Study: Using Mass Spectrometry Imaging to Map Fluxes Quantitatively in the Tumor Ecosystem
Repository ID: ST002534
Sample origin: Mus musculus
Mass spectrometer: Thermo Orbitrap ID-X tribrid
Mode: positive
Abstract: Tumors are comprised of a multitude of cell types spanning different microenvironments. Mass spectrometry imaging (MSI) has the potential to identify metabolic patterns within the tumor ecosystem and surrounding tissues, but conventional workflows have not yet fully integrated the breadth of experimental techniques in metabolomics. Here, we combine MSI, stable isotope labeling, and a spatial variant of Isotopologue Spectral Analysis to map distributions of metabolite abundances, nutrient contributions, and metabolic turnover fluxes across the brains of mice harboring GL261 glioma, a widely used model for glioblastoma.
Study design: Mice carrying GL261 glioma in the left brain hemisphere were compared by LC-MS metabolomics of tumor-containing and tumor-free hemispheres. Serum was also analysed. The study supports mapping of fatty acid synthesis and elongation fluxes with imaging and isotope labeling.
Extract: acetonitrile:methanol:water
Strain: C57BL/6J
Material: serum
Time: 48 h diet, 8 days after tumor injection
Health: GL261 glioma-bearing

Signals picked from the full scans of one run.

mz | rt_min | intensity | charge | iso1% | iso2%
236.938 | 8.21 | 1.7e5 | - | - | -
176.965 | 8.21 | 1.6e4 | - | - | -
163.133 | 8.21 | 1.5e4 | - | - | -
171.102 | 8.21 | 1.1e4 | - | - | -
149.096 | 8.21 | 7.9e3 | - | - | -
423.986 | 8.25 | 1.7e4 | - | - | -
508.901 | 8.25 | 1.3e4 | - | - | -
352.919 | 8.25 | 1.2e4 | - | - | -
369.962 | 8.29 | 1.2e5 | - | - | -
176.975 | 8.29 | 5.6e4 | - | - | -
308.992 | 8.29 | 4.0e4 | - | - | -
337.935 | 8.29 | 3.1e4 | - | - | -
545.926 | 8.29 | 2.8e4 | - | - | -
599.950 | 8.29 | 2.2e4 | - | - | -
484.956 | 8.29 | 1.9e4 | - | - | -
660.920 | 8.29 | 1.9e4 | - | - | -
176.980 | 8.29 | 1.2e4 | - | - | -
95.997 | 8.29 | 1.2e4 | - | - | -
207.124 | 8.29 | 1.1e4 | - | - | -
202.997 | 8.29 | 8.5e3 | - | - | -
201.160 | 8.29 | 8.2e3 | - | - | -
472.872 | 8.29 | 7.0e3 | - | - | -
173.129 | 8.29 | 6.2e3 | - | - | -
308.175 | 8.29 | 6.1e3 | - | - | -
144.138 | 8.29 | 5.8e3 | - | - | -
705.644 | 8.29 | 5.3e3 | - | - | -
107.049 | 8.29 | 4.8e3 | - | - | -
199.987 | 8.32 | 6.7e4 | - | - | -
721.890 | 8.32 | 2.1e4 | - | - | -
304.162 | 8.32 | 1.7e4 | - | - | -
305.165 | 8.32 | 1.5e4 | - | - | -
97.005 | 8.32 | 1.5e4 | - | - | -
275.988 | 8.32 | 1.4e4 | - | - | -
75.100 | 8.32 | 1.2e4 | - | - | -
306.168 | 8.32 | 1.1e4 | - | - | -
217.998 | 8.32 | 9.0e3 | - | - | -
259.975 | 8.32 | 8.5e3 | - | - | -
836.884 | 8.32 | 7.7e3 | - | - | -
88.233 | 8.32 | 6.4e3 | - | - | -
90.021 | 8.32 | 5.2e3 | - | - | -
91.095 | 8.32 | 4.6e3 | - | - | -
176.967 | 8.36 | 8.7e4 | - | - | -
176.967 | 8.36 | 6.9e4 | - | - | -
276.155 | 8.36 | 4.5e4 | - | - | -
277.159 | 8.36 | 2.7e4 | - | - | -
278.162 | 8.36 | 2.5e4 | - | - | -
279.165 | 8.36 | 2.0e4 | 1 | 30 | -
163.133 | 8.36 | 1.4e4 | - | - | -
392.915 | 8.36 | 1.1e4 | - | - | -
173.409 | 8.36 | 9.7e3 | - | - | -
405.847 | 8.36 | 9.4e3 | - | - | -
258.979 | 8.36 | 7.5e3 | - | - | -
102.130 | 8.36 | 5.6e3 | - | - | -
107.073 | 8.36 | 5.3e3 | - | - | -
174.113 | 8.36 | 4.6e3 | - | - | -
239.967 | 8.39 | 5.9e4 | 1 | 10 | 13
374.905 | 8.39 | 3.9e4 | 1 | 18 | -
176.981 | 8.39 | 8.4e3 | - | - | -
897.854 | 8.39 | 8.2e3 | - | - | -
176.962 | 8.39 | 8.2e3 | - | - | -
157.028 | 8.39 | 6.1e3 | - | - | -
124.040 | 8.39 | 4.7e3 | - | - | -
280.994 | 8.43 | 3.4e4 | - | - | -
176.977 | 8.43 | 3.2e4 | - | - | -
352.953 | 8.43 | 7.1e3 | - | - | -
704.863 | 8.46 | 1.7e5 | - | - | -
176.967 | 8.46 | 7.8e4 | - | - | -
176.976 | 8.46 | 6.5e4 | - | - | -
257.978 | 8.46 | 6.4e4 | - | - | -
255.945 | 8.46 | 2.2e4 | - | - | -
144.985 | 8.46 | 1.5e4 | - | - | -
530.903 | 8.46 | 1.4e4 | - | - | -
279.686 | 8.46 | 1.1e4 | - | - | -
141.113 | 8.46 | 9.3e3 | - | - | -
146.983 | 8.46 | 6.8e3 | - | - | -
185.128 | 8.46 | 6.2e3 | - | - | -
209.154 | 8.46 | 5.9e3 | - | - | -
121.076 | 8.46 | 5.6e3 | - | - | -
134.118 | 8.46 | 5.4e3 | - | - | -
226.144 | 8.46 | 5.0e3 | - | - | -
297.242 | 8.46 | 4.8e3 | - | - | -
880.827 | 8.50 | 4.6e4 | - | - | -
550.869 | 8.50 | 1.9e4 | - | - | -
390.882 | 8.50 | 1.1e4 | - | - | -
156.102 | 8.50 | 8.8e3 | - | - | -
176.985 | 8.50 | 6.6e3 | - | - | -
576.411 | 8.50 | 5.4e3 | - | - | -
178.086 | 8.50 | 4.7e3 | - | - | -
728.809 | 8.53 | 6.6e4 | - | - | -
299.004 | 8.53 | 2.3e4 | - | - | -
237.937 | 8.53 | 7.0e3 | - | - | -
151.075 | 8.53 | 6.1e3 | - | - | -
147.977 | 8.53 | 6.0e3 | - | - | -
395.891 | 8.53 | 5.8e3 | - | - | -
133.086 | 8.53 | 5.7e3 | - | - | -
273.955 | 8.53 | 4.9e3 | - | - | -
156.078 | 8.53 | 4.9e3 | - | - | -
179.126 | 8.53 | 4.8e3 | - | - | -
706.868 | 8.57 | 7.3e3 | - | - | -
158.081 | 8.57 | 6.1e3 | - | - | -
179.118 | 8.57 | 5.3e3 | - | - | -
123.040 | 8.61 | 3.4e4 | - | - | -
125.082 | 8.61 | 6.6e3 | - | - | -
202.968 | 8.61 | 6.0e3 | - | - | -
125.038 | 8.61 | 5.7e3 | - | - | -
157.086 | 8.61 | 4.3e3 | - | - | -
139.018 | 8.64 | 1.9e4 | - | - | -
126.091 | 8.64 | 1.8e4 | - | - | -
143.118 | 8.64 | 1.5e4 | - | - | -
210.061 | 8.64 | 1.2e4 | - | - | -
211.064 | 8.64 | 1.2e4 | - | - | -
208.133 | 8.64 | 5.1e3 | - | - | -
148.097 | 8.68 | 6.6e3 | - | - | -
198.113 | 8.68 | 5.9e3 | - | - | -
169.122 | 8.72 | 5.5e3 | - | - | -
246.243 | 8.72 | 5.2e3 | - | - | -
721.507 | 8.72 | 5.1e3 | - | - | -
352.948 | 8.75 | 1.3e4 | - | - | -
218.211 | 8.75 | 6.9e3 | - | - | -
167.118 | 8.75 | 5.4e3 | - | - | -
237.185 | 8.75 | 4.9e3 | - | - | -
155.118 | 8.79 | 8.4e3 | - | - | -
163.112 | 8.79 | 5.4e3 | - | - | -
185.117 | 8.79 | 5.1e3 | - | - | -
405.847 | 8.79 | 4.9e3 | - | - | -
240.142 | 8.83 | 7.1e3 | - | - | -
92.016 | 8.83 | 6.5e3 | - | - | -
147.092 | 8.83 | 5.8e3 | - | - | -
253.180 | 8.83 | 5.3e3 | - | - | -
239.164 | 8.83 | 5.0e3 | - | - | -
183.138 | 8.83 | 4.3e3 | - | - | -
254.948 | 8.86 | 4.1e4 | - | - | -
176.968 | 8.86 | 4.1e4 | - | - | -
176.985 | 8.86 | 5.6e3 | - | - | -
228.123 | 8.86 | 4.1e3 | - | - | -
394.891 | 8.90 | 1.2e5 | - | - | -
552.845 | 8.90 | 1.1e5 | - | - | -
72.044 | 8.90 | 8.9e3 | - | - | -
663.454 | 8.90 | 7.0e3 | - | - | -
153.066 | 8.90 | 6.3e3 | - | - | -
147.977 | 8.90 | 5.5e3 | - | - | -
147.076 | 8.90 | 5.4e3 | - | - | -
150.078 | 8.90 | 4.9e3 | - | - | -
144.985 | 8.94 | 1.3e4 | - | - | -
169.072 | 8.94 | 6.2e3 | - | - | -
219.138 | 8.94 | 5.1e3 | - | - | -
128.107 | 8.97 | 7.9e3 | - | - | -
237.148 | 8.97 | 5.7e3 | - | - | -
190.051 | 8.97 | 4.3e3 | - | - | -
193.159 | 9.01 | 5.4e3 | - | - | -
119.060 | 9.01 | 4.9e3 | - | - | -
726.845 | 9.05 | 4.5e4 | - | - | -
103.956 | 9.05 | 4.0e4 | - | - | -
770.765 | 9.05 | 1.4e4 | - | - | -
88.114 | 9.05 | 7.5e3 | - | - | -
532.384 | 9.05 | 7.5e3 | - | - | -
177.127 | 9.05 | 5.7e3 | - | - | -
173.129 | 9.05 | 5.5e3 | - | - | -
103.054 | 9.05 | 4.5e3 | - | - | -
411.918 | 9.08 | 2.4e4 | - | - | -
618.774 | 9.08 | 1.2e4 | - | - | -
178.950 | 9.08 | 8.6e3 | - | - | -
88.114 | 9.08 | 7.7e3 | - | - | -
631.799 | 9.08 | 6.5e3 | - | - | -
226.144 | 9.08 | 5.3e3 | - | - | -
399.347 | 9.08 | 5.0e3 | - | - | -
221.154 | 9.08 | 4.2e3 | - | - | -
614.772 | 9.12 | 3.3e4 | 1 | 29 | 31
790.737 | 9.12 | 7.1e3 | - | - | -
83.086 | 9.12 | 6.6e3 | - | - | -
100.039 | 9.12 | 6.0e3 | - | - | -
157.028 | 9.12 | 6.0e3 | - | - | -
145.097 | 9.16 | 6.2e3 | - | - | -
258.917 | 9.19 | 1.3e4 | - | - | -
164.007 | 9.19 | 7.9e3 | - | - | -
121.065 | 9.19 | 5.4e3 | - | - | -
97.991 | 9.23 | 2.9e4 | - | - | -
414.862 | 9.23 | 2.1e4 | - | - | -
321.913 | 9.23 | 1.9e4 | - | - | -
674.723 | 9.23 | 1.6e4 | 1 | 41 | -
132.075 | 9.23 | 1.0e4 | - | - | -
149.096 | 9.23 | 6.8e3 | - | - | -
98.096 | 9.23 | 6.3e3 | - | - | -
211.169 | 9.23 | 4.9e3 | - | - | -
188.958 | 9.27 | 1.1e4 | - | - | -
197.117 | 9.27 | 7.9e3 | - | - | -
195.102 | 9.27 | 5.6e3 | - | - | -
352.949 | 9.30 | 9.8e3 | - | - | -
566.846 | 9.30 | 8.9e3 | - | - | -
390.891 | 9.30 | 8.5e3 | - | - | -
251.122 | 9.30 | 5.3e3 | - | - | -
393.907 | 9.34 | 2.0e4 | - | - | -
454.858 | 9.34 | 1.4e4 | - | - | -
89.071 | 9.34 | 1.2e4 | - | - | -
153.102 | 9.34 | 8.0e3 | - | - | -
729.810 | 9.34 | 7.9e3 | - | - | -
92.016 | 9.34 | 5.7e3 | - | - | -
104.100 | 9.38 | 2.3e4 | - | - | -
104.099 | 9.38 | 2.1e4 | - | - | -
612.811 | 9.38 | 1.6e4 | - | - | -
104.042 | 9.38 | 1.1e4 | - | - | -
107.049 | 9.38 | 7.0e3 | - | - | -
148.087 | 9.38 | 6.6e3 | - | - | -
185.092 | 9.38 | 5.2e3 | - | - | -
318.300 | 9.38 | 5.0e3 | - | - | -
117.066 | 9.38 | 4.6e3 | - | - | -
108.044 | 9.38 | 4.5e3 | - | - | -
104.117 | 9.41 | 1.8e4 | - | - | -
104.114 | 9.41 | 1.6e4 | - | - | -
104.171 | 9.41 | 1.6e4 | - | - | -
104.119 | 9.41 | 1.3e4 | - | - | -
104.124 | 9.41 | 6.2e3 | - | - | -
104.127 | 9.41 | 6.1e3 | - | - | -
494.851 | 9.41 | 6.1e3 | - | - | -
105.104 | 9.45 | 1.2e5 | 1 | 7 | -
173.409 | 9.45 | 1.9e4 | - | - | -
144.985 | 9.45 | 1.3e4 | - | - | -
553.846 | 9.45 | 8.5e3 | - | - | -
792.747 | 9.45 | 8.4e3 | - | - | -
552.886 | 9.45 | 4.6e3 | - | - | -
104.110 | 9.49 | 9.1e4 | - | - | -
104.103 | 9.49 | 5.2e4 | - | - | -
629.838 | 9.49 | 9.4e3 | - | - | -
354.914 | 9.49 | 9.0e3 | - | - | -
251.185 | 9.49 | 6.3e3 | - | - | -
574.827 | 9.52 | 3.8e4 | - | - | -
750.791 | 9.52 | 2.9e4 | - | - | -
104.113 | 9.52 | 2.3e4 | - | - | -
104.122 | 9.52 | 1.1e4 | - | - | -
104.126 | 9.52 | 8.3e3 | - | - | -
634.793 | 9.52 | 7.3e3 | - | - | -
412.873 | 9.52 | 4.8e3 | - | - | -
122.099 | 9.56 | 2.3e4 | - | - | -
104.092 | 9.56 | 1.1e4 | - | - | -
187.108 | 9.56 | 9.0e3 | - | - | -
173.165 | 9.56 | 5.2e3 | - | - | -
109.076 | 9.63 | 1.2e5 | 1 | 7 | -
315.186 | 9.63 | 7.8e3 | - | - | -
160.108 | 9.63 | 7.3e3 | - | - | -
108.056 | 9.63 | 6.3e3 | - | - | -
318.191 | 9.63 | 4.9e3 | - | - | -
246.243 | 9.63 | 4.5e3 | - | - | -
127.123 | 9.63 | 4.1e3 | - | - | -
620.437 | 9.63 | 4.1e3 | - | - | -
126.103 | 9.67 | 1.0e5 | 1 | 6 | -
91.095 | 9.67 | 6.1e3 | - | - | -
144.048 | 9.67 | 5.4e3 | - | - | -
175.144 | 9.70 | 2.7e4 | - | - | -
122.071 | 9.70 | 1.4e4 | - | - | -
265.112 | 9.70 | 1.3e4 | - | - | -
352.922 | 9.70 | 9.1e3 | - | - | -
220.133 | 9.70 | 6.4e3 | - | - | -
179.118 | 9.70 | 5.1e3 | - | - | -
81.053 | 9.74 | 8.3e3 | - | - | -
147.117 | 9.74 | 5.9e3 | - | - | -
125.082 | 9.74 | 5.7e3 | - | - | -
173.117 | 9.78 | 7.7e3 | - | - | -
200.128 | 9.78 | 7.0e3 | - | - | -
131.082 | 9.78 | 5.8e3 | - | - | -
85.065 | 9.78 | 4.9e3 | - | - | -
174.077 | 9.81 | 6.0e3 | - | - | -
198.112 | 9.81 | 5.7e3 | - | - | -
399.347 | 9.81 | 5.5e3 | - | - | -
193.159 | 9.81 | 5.3e3 | - | - | -
215.128 | 9.81 | 5.1e3 | - | - | -
121.065 | 9.81 | 4.9e3 | - | - | -
146.983 | 9.85 | 5.6e3 | - | - | -
95.997 | 9.85 | 4.7e3 | - | - | -
663.454 | 9.85 | 4.6e3 | - | - | -
155.118 | 9.85 | 4.6e3 | - | - | -
134.118 | 9.89 | 3.6e4 | - | - | -
352.948 | 9.89 | 9.5e3 | - | - | -
186.149 | 9.89 | 6.6e3 | - | - | -
115.095 | 9.89 | 6.1e3 | - | - | -
395.891 | 9.89 | 6.1e3 | - | - | -
401.879 | 9.89 | 4.9e3 | - | - | -
594.845 | 9.89 | 4.8e3 | - | - | -
137.107 | 9.89 | 4.4e3 | - | - | -
237.938 | 9.93 | 7.0e3 | - | - | -
142.123 | 9.93 | 5.8e3 | - | - | -
132.081 | 9.93 | 4.4e3 | - | - | -
352.930 | 9.97 | 1.7e4 | - | - | -
206.025 | 9.97 | 7.6e3 | - | - | -
206.160 | 9.97 | 7.1e3 | - | - | -
208.133 | 9.97 | 5.3e3 | - | - | -
237.148 | 9.97 | 4.8e3 | - | - | -
96.056 | 9.97 | 4.7e3 | - | - | -
155.070 | 10.00 | 6.0e3 | - | - | -
388.184 | 10.00 | 5.7e3 | - | - | -
211.169 | 10.00 | 5.4e3 | - | - | -
253.180 | 10.00 | 4.2e3 | - | - | -
164.128 | 10.04 | 5.4e4 | - | - | -
676.712 | 10.04 | 1.7e4 | - | - | -
148.087 | 10.04 | 5.8e3 | - | - | -
318.300 | 10.04 | 5.7e3 | - | - | -
191.179 | 10.04 | 4.3e3 | - | - | -
190.126 | 10.04 | 4.2e3 | - | - | -
147.977 | 10.04 | 4.2e3 | - | - | -
176.967 | 10.08 | 3.5e4 | - | - | -
162.112 | 10.08 | 1.8e4 | - | - | -
184.133 | 10.08 | 5.6e3 | - | - | -
209.154 | 10.08 | 4.8e3 | - | - | -
149.060 | 10.11 | 1.0e4 | - | - | -
170.092 | 10.11 | 4.7e3 | - | - | -
226.144 | 10.11 | 4.3e3 | - | - | -
550.881 | 10.15 | 8.7e4 | - | - | -
104.037 | 10.15 | 2.4e4 | - | - | -
748.827 | 10.15 | 1.4e4 | - | - | -
596.809 | 10.15 | 1.3e4 | - | - | -
352.925 | 10.15 | 9.2e3 | - | - | -
146.984 | 10.15 | 7.4e3 | - | - | -
159.157 | 10.15 | 7.1e3 | - | - | -
240.142 | 10.15 | 6.1e3 | - | - | -
190.051 | 10.15 | 5.7e3 | - | - | -
117.102 | 10.15 | 5.6e3 | - | - | -
107.049 | 10.15 | 5.2e3 | - | - | -
656.753 | 10.15 | 5.2e3 | - | - | -
157.086 | 10.15 | 5.1e3 | - | - | -
175.148 | 10.15 | 4.4e3 | - | - | -
189.160 | 10.19 | 1.8e5 | 1 | 9 | -
572.863 | 10.19 | 2.4e4 | - | - | -
76.076 | 10.19 | 1.9e4 | - | - | -
772.773 | 10.19 | 9.6e3 | - | - | -
149.132 | 10.19 | 6.1e3 | - | - | -
197.117 | 10.19 | 6.0e3 | - | - | -
566.846 | 10.19 | 5.8e3 | - | - | -
146.977 | 10.19 | 5.6e3 | - | - | -
241.965 | 10.19 | 4.6e3 | - | - | -
158.081 | 10.19 | 4.6e3 | - | - | -
229.143 | 10.19 | 4.5e3 | - | - | -
146.984 | 10.22 | 5.6e3 | - | - | -
169.122 | 10.22 | 4.1e3 | - | - | -
352.948 | 10.26 | 6.8e3 | - | - | -
354.908 | 10.26 | 5.0e3 | - | - | -
374.917 | 10.30 | 1.6e5 | - | - | -
164.007 | 10.30 | 7.3e3 | - | - | -
318.300 | 10.30 | 5.2e3 | - | - | -
729.811 | 10.30 | 5.1e3 | - | - | -
167.143 | 10.30 | 5.0e3 | - | - | -
176.975 | 10.34 | 2.4e4 | - | - | -
167.074 | 10.34 | 9.3e3 | - | - | -
182.118 | 10.34 | 6.8e3 | - | - | -
673.780 | 10.34 | 6.6e3 | - | - | -
251.122 | 10.34 | 5.1e3 | - | - | -
176.968 | 10.37 | 3.9e4 | - | - | -
122.094 | 10.37 | 1.8e4 | - | - | -
198.185 | 10.37 | 7.0e3 | - | - | -
714.681 | 10.45 | 1.6e4 | - | - | -
116.002 | 10.45 | 7.2e3 | - | - | -
191.139 | 10.48 | 4.8e4 | - | - | -
176.979 | 10.48 | 8.7e3 | - | - | -
153.066 | 10.48 | 6.1e3 | - | - | -
133.086 | 10.48 | 4.8e3 | - | - | -
204.123 | 10.48 | 4.2e3 | - | - | -
705.665 | 10.52 | 2.7e4 | - | - | -
722.692 | 10.52 | 1.0e4 | - | - | -
399.347 | 10.52 | 6.3e3 | - | - | -
253.180 | 10.52 | 5.3e3 | - | - | -
99.067 | 10.52 | 4.9e3 | - | - | -
219.138 | 10.52 | 4.6e3 | - | - | -
704.669 | 10.56 | 6.7e3 | - | - | -
173.081 | 10.56 | 6.4e3 | - | - | -
135.117 | 10.56 | 6.3e3 | - | - | -
155.118 | 10.56 | 5.2e3 | - | - | -
146.984 | 10.56 | 4.9e3 | - | - | -
170.129 | 10.56 | 4.3e3 | - | - | -
257.933 | 10.59 | 4.6e4 | - | - | -
128.071 | 10.59 | 3.7e4 | - | - | -
200.139 | 10.59 | 3.1e4 | - | - | -
485.025 | 10.59 | 2.5e4 | - | - | -
660.989 | 10.59 | 1.7e4 | - | - | -
119.081 | 10.59 | 1.4e4 | - | - | -
507.007 | 10.59 | 1.4e4 | - | - | -
152.092 | 10.59 | 1.0e4 | - | - | -
331.043 | 10.59 | 9.8e3 | - | - | -
433.897 | 10.59 | 9.3e3 | - | - | -
188.958 | 10.59 | 9.1e3 | - | - | -
682.971 | 10.59 | 8.7e3 | - | - | -
684.934 | 10.59 | 8.7e3 | - | - | -
147.931 | 10.59 | 8.2e3 | - | - | -
836.953 | 10.59 | 7.7e3 | - | - | -
236.909 | 10.59 | 6.2e3 | - | - | -
120.102 | 10.59 | 5.5e3 | - | - | -
103.054 | 10.59 | 4.8e3 | - | - | -
115.087 | 10.63 | 1.4e5 | 1 | 8 | -
70.065 | 10.63 | 7.8e4 | 1 | 10 | 8
136.107 | 10.63 | 1.7e4 | - | - | -
102.055 | 10.63 | 1.7e4 | - | - | -
309.061 | 10.63 | 1.2e4 | - | - | -
137.111 | 10.63 | 9.7e3 | - | - | -
120.084 | 10.63 | 8.5e3 | - | - | -
218.211 | 10.63 | 6.5e3 | - | - | -
124.040 | 10.63 | 5.9e3 | - | - | -
206.154 | 10.63 | 5.6e3 | - | - | -
198.113 | 10.63 | 4.9e3 | - | - | -
236.164 | 10.63 | 4.1e3 | - | - | -
149.023 | 10.67 | 1.6e4 | - | - | -
133.101 | 10.67 | 7.2e3 | - | - | -
170.065 | 10.67 | 5.4e3 | - | - | -
150.055 | 10.71 | 6.2e3 | - | - | -
